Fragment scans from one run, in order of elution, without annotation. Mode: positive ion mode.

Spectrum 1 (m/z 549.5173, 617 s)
420.221	36
433.200	37
434.264	49
435.252	100
447.216	86
448.222	45
521.289	65
522.302	52
532.514	61
533.519	36

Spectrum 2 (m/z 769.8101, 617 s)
185.045	47
226.951	100
313.273	49
491.264	99
493.275	65
498.910	73
517.267	58
587.479	42
632.484	57
767.668	44

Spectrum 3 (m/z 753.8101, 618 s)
413.261	27
414.264	25
589.480	19
709.388	15
709.503	100
710.382	21
710.508	59
711.510	14
750.495	15
751.481	20

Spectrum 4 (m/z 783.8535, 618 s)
185.043	35
301.089	100
373.108	50
377.264	41
385.183	56
497.310	65
569.333	82
597.365	42
611.379	35
765.516	44

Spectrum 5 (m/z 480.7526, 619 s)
117.054	79
165.093	75
205.061	78
240.264	70
278.280	92
343.217	68
394.258	68
414.273	70
468.155	65
478.238	100

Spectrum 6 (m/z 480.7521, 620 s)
147.103	54
180.092	70
276.166	62
312.007	63
338.149	63
371.204	54
399.754	51
418.338	59
478.229	100
478.531	74

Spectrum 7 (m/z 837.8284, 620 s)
226.952	19
517.272	15
519.282	12
566.894	12
765.510	13
769.488	100
770.491	44
833.520	17
834.533	14
835.481	19

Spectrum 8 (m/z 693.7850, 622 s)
461.512	5
505.546	27
506.547	6
519.531	24
520.535	8
563.564	100
564.567	37
565.572	12
650.614	6
691.638	5

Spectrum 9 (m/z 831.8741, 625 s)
329.114	61
495.584	61
497.308	100
498.308	85
513.255	57
623.338	93
665.381	60
767.526	77
828.494	61
829.509	55

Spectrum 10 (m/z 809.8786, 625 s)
201.031	40
301.085	64
509.266	39
511.240	40
567.311	72
635.483	41
679.397	100
719.433	39
806.498	92
807.519	89

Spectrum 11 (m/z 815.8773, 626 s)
226.949	24
241.195	14
243.847	14
333.247	16
495.295	17
517.274	100
518.280	19
543.294	77
749.504	15
813.597	14

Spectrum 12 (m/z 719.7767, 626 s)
175.108	75
226.948	100
311.928	85
325.250	80
341.088	77
563.392	99
686.928	82
716.575	87
717.460	83
717.791	79

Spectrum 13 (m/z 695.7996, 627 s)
161.135	13
217.111	13
360.320	50
419.244	16
563.427	27
565.442	100
566.452	32
660.562	13
693.496	14
693.557	13

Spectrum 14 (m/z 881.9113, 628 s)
299.079	6
301.087	6
361.272	6
369.114	15
545.305	24
546.315	7
673.355	100
674.357	54
675.365	8
832.517	6

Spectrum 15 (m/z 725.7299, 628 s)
337.173	28
379.188	100
397.198	56
398.194	20
439.207	52
563.379	24
665.399	95
666.406	39
667.408	20
723.500	25

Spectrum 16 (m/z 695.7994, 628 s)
216.918	11
226.952	19
507.440	27
565.440	100
566.446	17
567.443	11
632.484	13
692.471	11
692.506	16
693.481	21

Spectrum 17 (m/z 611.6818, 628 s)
169.117	70
173.151	100
201.011	67
227.147	71
242.925	70
437.425	69
566.729	67
606.890	70
609.369	67
609.420	82

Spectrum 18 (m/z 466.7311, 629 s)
143.107	85
180.078	98
214.245	85
242.281	77
331.279	94
411.741	82
415.899	80
431.169	100
464.235	82
464.499	83

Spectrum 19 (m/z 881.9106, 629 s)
158.963	13
369.113	17
545.304	26
559.284	13
577.294	10
673.353	100
674.359	39
675.362	12
690.342	11
819.500	9

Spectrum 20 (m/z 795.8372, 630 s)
138.126	43
185.133	57
221.088	46
320.909	42
395.365	41
470.257	40
491.260	69
509.288	43
517.278	79
793.500	100

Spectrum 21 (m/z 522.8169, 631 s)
93.071	45
227.201	40
270.316	58
271.215	38
306.143	40
452.397	41
481.501	46
520.351	44
520.426	100
520.581	70

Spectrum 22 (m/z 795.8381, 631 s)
171.116	34
517.284	92
518.278	47
519.287	100
725.484	38
726.457	36
792.520	40
793.495	60
793.514	70
793.532	99

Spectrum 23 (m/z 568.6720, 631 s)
92.058	24
122.902	36
158.962	77
226.951	100
248.165	24
295.962	23
362.931	90
430.907	32
478.522	24
510.515	26

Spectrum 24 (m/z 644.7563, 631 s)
150.063	52
319.239	59
418.291	80
419.291	100
476.331	54
515.414	47
581.746	44
611.425	77
611.927	80
627.482	55

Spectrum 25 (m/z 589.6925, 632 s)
184.891	84
214.164	72
217.185	82
231.184	76
410.314	69
456.822	93
545.261	70
553.409	76
586.446	94
587.411	100

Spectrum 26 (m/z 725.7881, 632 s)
121.023	8
519.399	10
520.404	4
537.415	16
538.417	6
595.418	100
596.423	26
597.420	10
658.500	4
723.498	5

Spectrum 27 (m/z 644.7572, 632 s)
320.258	100
362.270	42
369.262	45
416.315	58
418.295	41
474.274	49
476.337	42
611.425	80
611.919	56
626.474	51

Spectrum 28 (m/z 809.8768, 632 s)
495.285	20
517.284	17
679.402	100
680.407	47
681.414	22
721.413	17
721.450	18
745.486	39
746.492	19
807.510	87

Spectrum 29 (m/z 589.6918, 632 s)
118.133	50
123.113	55
133.098	47
200.099	50
216.936	50
525.289	47
574.402	49
586.473	66
586.579	56
587.440	100

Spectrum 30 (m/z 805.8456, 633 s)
226.946	21
283.267	19
301.090	30
425.173	21
505.275	23
637.357	23
679.399	100
721.448	24
722.428	21
803.588	19

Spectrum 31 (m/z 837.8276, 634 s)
491.261	14
492.263	6
519.286	9
520.301	4
769.487	100
770.490	46
771.496	15
772.491	4
791.473	4
835.617	3

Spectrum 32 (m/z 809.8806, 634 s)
315.101	41
497.304	55
625.388	37
679.399	83
680.441	42
681.460	37
721.448	100
722.448	43
723.452	53
807.517	77

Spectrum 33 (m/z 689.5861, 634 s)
387.769	60
470.258	76
601.278	95
602.289	84
603.294	81
629.269	76
686.441	85
687.317	60
687.477	63
687.519	100

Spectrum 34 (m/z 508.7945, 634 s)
176.042	54
182.116	66
184.100	61
207.026	58
438.238	70
453.481	54
463.376	57
471.379	58
499.937	58
505.424	100

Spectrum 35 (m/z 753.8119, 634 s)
291.196	50
313.269	75
475.290	50
585.468	47
618.496	49
639.908	48
709.368	55
724.541	59
751.477	100
751.578	68

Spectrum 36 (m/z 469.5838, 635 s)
159.036	10
206.156	8
243.280	8
389.389	9
392.356	8
413.414	8
464.539	8
466.532	100
467.333	9
467.536	86

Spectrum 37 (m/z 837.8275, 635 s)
299.067	4
491.260	15
492.263	6
519.292	6
520.298	4
769.487	100
770.490	44
771.489	17
772.493	3
791.469	7

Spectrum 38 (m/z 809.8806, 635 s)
184.076	35
185.041	33
495.286	25
497.304	64
569.324	70
639.379	36
721.451	100
722.456	37
735.466	31
807.542	29

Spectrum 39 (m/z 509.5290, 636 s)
228.069	56
271.322	56
370.892	65
462.175	85
463.365	62
467.337	62
469.804	58
485.174	69
491.431	75
507.430	100

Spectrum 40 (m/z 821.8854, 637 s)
149.137	25
262.209	24
335.272	24
380.197	23
549.246	27
567.366	29
615.218	23
620.560	27
818.565	24
819.494	100

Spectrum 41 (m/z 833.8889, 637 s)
491.260	13
492.258	5
498.302	4
519.287	9
745.450	12
746.455	4
769.485	100
770.489	52
771.488	6
791.463	11

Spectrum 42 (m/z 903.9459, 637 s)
362.930	5
491.256	9
519.289	14
520.280	5
769.484	100
770.487	41
771.484	16
772.493	8
899.714	6
901.637	5

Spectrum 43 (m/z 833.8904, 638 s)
491.262	11
497.305	8
519.292	12
663.409	7
745.449	6
746.460	6
769.486	100
770.484	40
771.490	6
791.470	5

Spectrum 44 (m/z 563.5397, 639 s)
362.929	63
430.912	50
433.216	47
435.248	55
447.219	64
461.275	35
517.266	45
535.276	74
561.408	100
561.505	57

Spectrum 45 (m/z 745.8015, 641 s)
136.127	36
256.137	35
307.227	65
335.259	48
444.871	34
491.259	39
493.285	100
494.284	39
495.298	48
654.449	38

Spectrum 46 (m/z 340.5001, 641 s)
64.070	29
121.102	31
174.936	35
181.082	30
240.289	41
253.320	33
316.700	38
338.102	29
338.277	31
338.345	100

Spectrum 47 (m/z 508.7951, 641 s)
204.139	60
257.299	59
258.282	67
302.133	58
336.808	96
441.301	60
469.362	72
505.344	91
506.352	100
506.469	58

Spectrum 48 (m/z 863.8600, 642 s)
491.260	14
494.291	15
522.595	20
771.460	15
794.544	20
795.505	100
796.508	71
797.505	28
859.547	15
860.573	24

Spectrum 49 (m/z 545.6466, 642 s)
142.064	68
162.993	73
231.133	100
263.113	49
334.161	61
346.795	50
432.240	56
503.500	91
510.336	58
543.389	54

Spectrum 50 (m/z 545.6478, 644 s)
158.965	69
173.077	61
262.268	78
270.972	65
294.130	69
474.300	64
502.498	100
511.347	71
529.078	74
543.387	83

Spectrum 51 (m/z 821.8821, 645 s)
226.948	20
495.295	27
509.271	21
517.282	42
565.302	54
723.463	30
817.550	20
818.561	31
819.505	100
819.629	31

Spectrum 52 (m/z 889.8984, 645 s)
467.538	14
518.280	13
565.301	14
605.295	15
819.505	19
821.538	100
822.536	73
823.538	34
843.510	20
844.526	15

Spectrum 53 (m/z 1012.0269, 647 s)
105.068	57
226.948	66
341.139	64
365.112	69
403.184	62
404.348	59
545.326	62
704.411	60
707.364	100
1009.721	69

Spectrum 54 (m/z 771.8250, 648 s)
226.952	18
430.915	23
491.263	14
492.271	9
493.281	15
519.293	17
520.296	9
566.897	12
769.489	100
769.591	12

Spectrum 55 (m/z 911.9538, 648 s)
494.566	100
495.570	37
521.297	28
631.318	23
673.348	25
771.497	30
772.500	38
909.122	27
909.580	42
909.644	24

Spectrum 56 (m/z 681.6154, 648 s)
301.124	24
466.232	29
480.242	30
503.246	56
549.291	30
575.270	23
576.280	23
593.273	100
594.279	35
679.465	36

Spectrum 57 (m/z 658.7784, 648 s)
152.035	78
236.121	78
286.025	70
320.862	72
430.335	78
491.306	73
491.361	90
587.488	72
640.510	100
641.490	69

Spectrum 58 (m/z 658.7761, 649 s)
133.064	100
292.152	63
352.227	48
376.283	51
430.324	61
430.369	51
490.357	82
491.356	59
494.433	49
656.455	55

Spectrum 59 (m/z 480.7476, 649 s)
172.118	25
256.263	47
256.303	29
257.264	56
284.293	41
284.348	26
297.334	25
441.296	100
442.301	39
459.132	39

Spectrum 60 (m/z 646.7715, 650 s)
202.239	56
342.868	60
357.155	57
390.315	68
420.299	100
476.350	57
478.355	85
612.914	57
643.453	75
644.478	61

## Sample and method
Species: Cyanobacteria
Acquired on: maXis
Preparation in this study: Cyanobacterial extracts fractionated in 96-well plates, analyzed by LC-ESI-qToF MS/MS on a maXis instrument.
Sample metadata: method: LC-ESI-qToF MS/MS, maXis
Dataset: Cyanobacteria
